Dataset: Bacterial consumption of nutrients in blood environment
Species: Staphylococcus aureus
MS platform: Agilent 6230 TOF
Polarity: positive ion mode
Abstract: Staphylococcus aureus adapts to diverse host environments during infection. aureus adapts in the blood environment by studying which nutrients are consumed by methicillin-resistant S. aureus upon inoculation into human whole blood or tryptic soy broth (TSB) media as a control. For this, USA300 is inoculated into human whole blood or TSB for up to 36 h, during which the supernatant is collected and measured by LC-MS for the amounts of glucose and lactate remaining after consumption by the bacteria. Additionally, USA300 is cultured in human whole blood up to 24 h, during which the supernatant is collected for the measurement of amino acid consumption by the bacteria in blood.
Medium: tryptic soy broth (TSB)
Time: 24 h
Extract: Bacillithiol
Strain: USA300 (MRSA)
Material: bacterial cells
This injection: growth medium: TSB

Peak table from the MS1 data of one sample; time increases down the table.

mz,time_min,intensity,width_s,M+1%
170.120,5.93,1.3e4,10,-
232.136,5.93,1.2e4,9,-
257.171,5.93,1.0e4,12,-
412.157,5.93,8.7e3,11,-
99.091,5.93,8.1e3,7,-
527.858,5.93,7.7e3,9,-
430.169,5.93,7.2e3,14,-
157.097,5.93,6.8e3,7,-
488.360,5.93,5.9e3,17,-
225.128,5.95,4.8e4,6,17
208.112,5.95,4.4e4,4,-
559.523,5.95,3.9e4,16,42
173.133,5.95,3.8e4,7,-
406.336,5.95,3.0e4,7,28
537.399,5.95,2.7e4,15,34
265.118,5.95,2.4e4,6,-
204.149,5.95,2.2e4,5,-
79.990,5.95,2.2e4,20,-
97.008,5.95,2.0e4,21,-
251.122,5.95,1.4e4,7,-
490.226,5.95,1.3e4,18,-
371.128,5.95,1.2e4,14,-
507.228,5.95,1.1e4,20,-
587.554,5.95,1.1e4,15,-
57.070,5.95,1.0e4,9,-
408.312,5.95,8.4e3,39,-
210.117,5.95,8.3e3,18,-
403.212,5.95,7.1e3,23,-
377.209,5.95,6.6e3,6,-
680.467,5.95,6.4e3,6,-
302.203,5.96,4.6e4,7,-
158.097,5.96,4.4e4,7,-
187.114,5.96,3.5e4,5,-
255.139,5.96,2.0e4,5,-
759.306,5.96,1.6e4,6,-
769.307,5.96,1.0e4,9,-
485.266,5.96,9.3e3,183,-
580.321,5.96,8.9e3,86,-
471.223,5.96,8.5e3,15,-
840.595,5.96,8.1e3,8,-
